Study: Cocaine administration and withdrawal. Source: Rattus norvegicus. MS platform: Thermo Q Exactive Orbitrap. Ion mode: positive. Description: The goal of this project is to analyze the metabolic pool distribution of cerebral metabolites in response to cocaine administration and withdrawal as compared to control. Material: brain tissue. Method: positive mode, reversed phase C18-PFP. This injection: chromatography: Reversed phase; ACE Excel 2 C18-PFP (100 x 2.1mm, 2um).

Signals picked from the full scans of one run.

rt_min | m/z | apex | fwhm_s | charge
3.46 | 776.5 | 3.2e4 | 2 | -
3.46 | 717.4 | 3.1e4 | 5 | -
3.46 | 318.2 | 2.8e4 | 4 | -
3.47 | 179.4 | 1.0e5 | 3 | -
3.47 | 238.2 | 8.2e4 | 2 | -
3.47 | 593.1 | 8.0e4 | 3 | -
3.47 | 736.4 | 7.2e4 | 2 | -
3.47 | 605.8 | 7.2e4 | 3 | -
3.47 | 255.2 | 6.5e4 | 2 | -
3.47 | 382.1 | 6.3e4 | 3 | -
3.47 | 330.9 | 5.9e4 | 3 | -
3.47 | 579.0 | 5.8e4 | 3 | -
3.47 | 423.2 | 5.8e4 | 3 | -
3.47 | 134.3 | 5.7e4 | 4 | -
3.47 | 744.9 | 3.7e4 | 4 | 1
3.47 | 436.9 | 3.6e4 | 4 | -
3.47 | 733.3 | 3.5e4 | 1 | -
3.47 | 632.5 | 3.4e4 | 4 | -
3.47 | 468.5 | 3.3e4 | 3 | -
3.47 | 996.2 | 3.2e4 | 3 | -
3.47 | 611.0 | 3.1e4 | 3 | -
3.47 | 771.6 | 3.1e4 | 2 | -
3.47 | 906.9 | 2.9e4 | 4 | -
3.47 | 805.0 | 2.9e4 | 4 | -
3.47 | 785.8 | 2.7e4 | 3 | -
3.47 | 250.0 | 9.1e4 | 2 | -
3.47 | 376.4 | 7.4e4 | 2 | -
3.47 | 448.0 | 7.3e4 | 4 | -
3.47 | 215.1 | 4.8e4 | 4 | -
3.47 | 691.0 | 4.2e4 | 2 | 1
3.47 | 683.5 | 4.1e4 | 3 | 1
3.47 | 863.2 | 3.7e4 | 2 | -
3.47 | 764.6 | 3.2e4 | 4 | -
3.48 | 920.9 | 6.4e4 | 2 | -
3.48 | 588.6 | 5.9e4 | 3 | -
3.48 | 289.1 | 3.9e4 | 3 | -
3.48 | 394.3 | 3.3e4 | 2 | -
3.48 | 311.2 | 2.8e4 | 3 | -
3.49 | 214.0 | 8.6e4 | 3 | -
3.49 | 943.5 | 4.9e4 | 3 | -
3.49 | 329.9 | 4.4e4 | 6 | -
3.49 | 320.7 | 3.0e4 | 3 | -
3.49 | 260.1 | 4.8e4 | 4 | -
3.49 | 117.2 | 4.5e4 | 4 | -
3.49 | 851.1 | 4.1e4 | 2 | 1
3.49 | 140.2 | 3.3e4 | 2 | -
3.49 | 350.2 | 3.3e4 | 3 | -
3.49 | 124.2 | 3.1e4 | 12 | -
3.49 | 99.1 | 2.7e4 | 36 | -
3.50 | 144.2 | 2.9e4 | 57 | -
3.51 | 895.5 | 3.1e4 | 3 | 1
3.51 | 858.9 | 2.9e4 | 4 | 1
3.51 | 348.7 | 7.3e4 | 2 | -
3.52 | 696.4 | 8.8e4 | 2 | 1
3.52 | 390.3 | 8.7e4 | 2 | 1
3.52 | 357.9 | 7.1e4 | 3 | -
3.52 | 340.2 | 4.1e4 | 2 | -
3.52 | 188.1 | 4.0e4 | 19 | -
3.52 | 687.0 | 3.5e4 | 1 | -
3.52 | 300.1 | 3.2e4 | 5 | -
3.53 | 95.3 | 9.7e4 | 6 | -
3.53 | 218.0 | 6.0e4 | 6 | -
3.53 | 210.0 | 4.7e4 | 18 | -
3.53 | 824.5 | 3.8e4 | 5 | -
3.53 | 226.1 | 3.5e4 | 4 | -
3.53 | 301.2 | 2.9e4 | 4 | -
3.53 | 817.5 | 2.7e4 | 4 | -
3.53 | 208.1 | 4.6e4 | 4 | -
3.54 | 416.3 | 3.9e4 | 2 | -
3.54 | 399.3 | 3.7e4 | 2 | -
3.54 | 378.0 | 2.7e4 | 2 | -
3.55 | 224.1 | 4.4e4 | 11 | -
3.55 | 759.6 | 2.8e4 | 4 | -
3.55 | 343.2 | 8.8e4 | 2 | -
3.55 | 344.3 | 4.0e4 | 3 | -
3.55 | 854.1 | 3.3e4 | 2 | -
3.55 | 346.2 | 3.0e4 | 2 | -
3.55 | 847.8 | 3.0e4 | 5 | 1
3.55 | 835.7 | 2.8e4 | 3 | -
3.55 | 842.6 | 2.8e4 | 3 | -
3.55 | 936.0 | 2.7e4 | 6 | -
3.56 | 306.2 | 7.4e4 | 2 | 1
3.56 | 347.4 | 2.8e4 | 4 | -
3.57 | 760.3 | 3.5e4 | 3 | -
3.57 | 221.0 | 3.3e4 | 3 | -
3.57 | 839.5 | 2.8e4 | 4 | -
3.58 | 304.1 | 3.9e4 | 5 | 1
3.58 | 832.2 | 3.3e4 | 4 | -
3.58 | 853.0 | 9.7e4 | 3 | -
3.58 | 688.4 | 6.1e4 | 4 | 1
3.58 | 690.8 | 4.7e4 | 3 | -
3.58 | 362.2 | 3.8e4 | 3 | -
3.59 | 370.9 | 9.0e4 | 2 | -
3.59 | 745.6 | 7.3e4 | 4 | 1
3.59 | 381.8 | 5.6e4 | 2 | -
3.59 | 921.0 | 5.5e4 | 3 | 1
3.59 | 740.4 | 5.4e4 | 2 | 1
3.59 | 823.9 | 4.6e4 | 3 | 1
3.59 | 861.1 | 4.2e4 | 2 | 1
3.59 | 377.3 | 3.7e4 | 3 | -
3.59 | 689.1 | 3.7e4 | 2 | -
3.59 | 438.3 | 3.5e4 | 2 | -
3.59 | 268.1 | 3.5e4 | 9 | -
3.59 | 818.7 | 3.0e4 | 3 | -
3.60 | 813.4 | 7.5e4 | 4 | -
3.60 | 162.0 | 5.3e4 | 11 | -
3.60 | 891.9 | 4.5e4 | 6 | 1
3.60 | 421.3 | 2.9e4 | 3 | -
3.60 | 813.0 | 1.0e5 | 3 | -
3.60 | 891.5 | 5.0e4 | 3 | 1
3.60 | 843.9 | 4.2e4 | 3 | -
3.60 | 951.6 | 3.8e4 | 2 | -
3.60 | 973.0 | 2.7e4 | 5 | 1
3.61 | 518.5 | 4.1e4 | 5 | -
3.61 | 855.0 | 3.2e4 | 5 | -
3.62 | 273.2 | 4.4e4 | 5 | -
3.62 | 251.2 | 3.0e4 | 8 | -
3.62 | 905.5 | 2.7e4 | 5 | -
3.62 | 235.1 | 4.0e4 | 2 | -
3.62 | 938.5 | 3.8e4 | 3 | -
3.63 | 352.3 | 7.2e4 | 2 | 1
3.63 | 345.2 | 4.0e4 | 3 | -
3.63 | 704.3 | 3.8e4 | 4 | -
3.63 | 141.2 | 3.2e4 | 13 | -
3.63 | 924.0 | 3.2e4 | 2 | -
3.63 | 286.2 | 2.8e4 | 4 | -
3.63 | 158.2 | 2.8e4 | 5 | -
3.63 | 748.2 | 2.7e4 | 4 | 1
3.64 | 834.8 | 4.3e4 | 2 | -
3.64 | 952.6 | 3.2e4 | 3 | 1
3.64 | 835.3 | 3.1e4 | 4 | -
3.64 | 159.2 | 2.8e4 | 14 | -
3.64 | 384.2 | 6.0e4 | 2 | -
3.64 | 784.4 | 4.5e4 | 2 | -
3.64 | 721.8 | 3.9e4 | 2 | -
3.65 | 392.8 | 6.1e4 | 2 | -
3.65 | 220.1 | 6.1e4 | 3 | -
3.65 | 460.3 | 3.9e4 | 3 | -
3.65 | 822.3 | 2.8e4 | 3 | -
3.66 | 901.7 | 1.2e5 | 3 | -
3.66 | 403.9 | 3.6e4 | 3 | -
3.66 | 540.4 | 3.2e4 | 4 | -
3.66 | 915.0 | 2.8e4 | 6 | -
3.66 | 125.2 | 2.7e4 | 68 | -
3.67 | 902.4 | 6.7e4 | 4 | -
3.67 | 121.2 | 3.9e4 | 9 | -
3.67 | 909.1 | 3.6e4 | 4 | -
3.67 | 787.2 | 4.3e4 | 3 | -
3.67 | 909.6 | 3.7e4 | 3 | -
3.68 | 432.0 | 5.7e4 | 3 | -
3.68 | 315.9 | 3.1e4 | 4 | -
3.68 | 318.1 | 3.0e4 | 4 | -
3.69 | 395.2 | 1.2e5 | 2 | -
3.69 | 396.1 | 9.6e4 | 2 | 1
3.69 | 415.9 | 9.6e4 | 2 | -
3.69 | 430.9 | 7.0e4 | 2 | -
3.69 | 416.9 | 7.0e4 | 2 | 1
3.69 | 409.0 | 6.9e4 | 2 | -
3.69 | 321.1 | 5.4e4 | 3 | -
3.69 | 322.0 | 4.5e4 | 3 | -
3.69 | 410.1 | 3.8e4 | 2 | -
3.69 | 433.2 | 3.5e4 | 3 | -
3.69 | 311.8 | 3.5e4 | 3 | -
3.69 | 411.0 | 3.4e4 | 2 | -
3.69 | 549.9 | 2.9e4 | 3 | 1
3.69 | 387.0 | 2.9e4 | 2 | -
3.69 | 364.2 | 2.8e4 | 3 | -
3.69 | 359.2 | 9.2e4 | 2 | -
3.69 | 407.1 | 6.7e4 | 2 | -
3.69 | 363.2 | 5.6e4 | 2 | -
3.69 | 400.1 | 5.0e4 | 2 | -
3.69 | 402.1 | 4.9e4 | 5 | -
3.69 | 190.1 | 4.8e4 | 4 | -
3.69 | 555.7 | 4.4e4 | 2 | -
3.69 | 408.1 | 4.1e4 | 2 | -
3.69 | 385.9 | 4.1e4 | 2 | -
3.69 | 373.1 | 4.0e4 | 2 | -
3.69 | 399.1 | 3.5e4 | 2 | -
3.69 | 897.7 | 3.3e4 | 2 | -
3.69 | 998.6 | 3.3e4 | 2 | -
3.69 | 558.8 | 3.2e4 | 2 | -
3.69 | 478.5 | 3.2e4 | 2 | -
3.69 | 557.6 | 3.0e4 | 2 | -
3.69 | 933.2 | 2.9e4 | 4 | -
3.69 | 490.1 | 2.9e4 | 2 | -
3.69 | 531.9 | 2.8e4 | 2 | -
3.69 | 315.0 | 2.7e4 | 6 | -
3.69 | 880.4 | 2.7e4 | 3 | -
3.69 | 272.0 | 2.7e4 | 5 | -
3.70 | 414.9 | 9.1e4 | 2 | -
3.70 | 360.2 | 5.6e4 | 4 | -
3.70 | 290.1 | 5.2e4 | 3 | -
3.70 | 345.3 | 5.1e4 | 2 | -
3.70 | 941.5 | 4.1e4 | 3 | 1
3.70 | 562.3 | 3.0e4 | 6 | -
3.70 | 383.2 | 3.0e4 | 4 | -
3.70 | 428.2 | 2.9e4 | 2 | -
3.71 | 179.5 | 1.2e5 | 4 | -
3.71 | 378.0 | 9.2e4 | 2 | 1
3.71 | 312.8 | 8.3e4 | 4 | 1
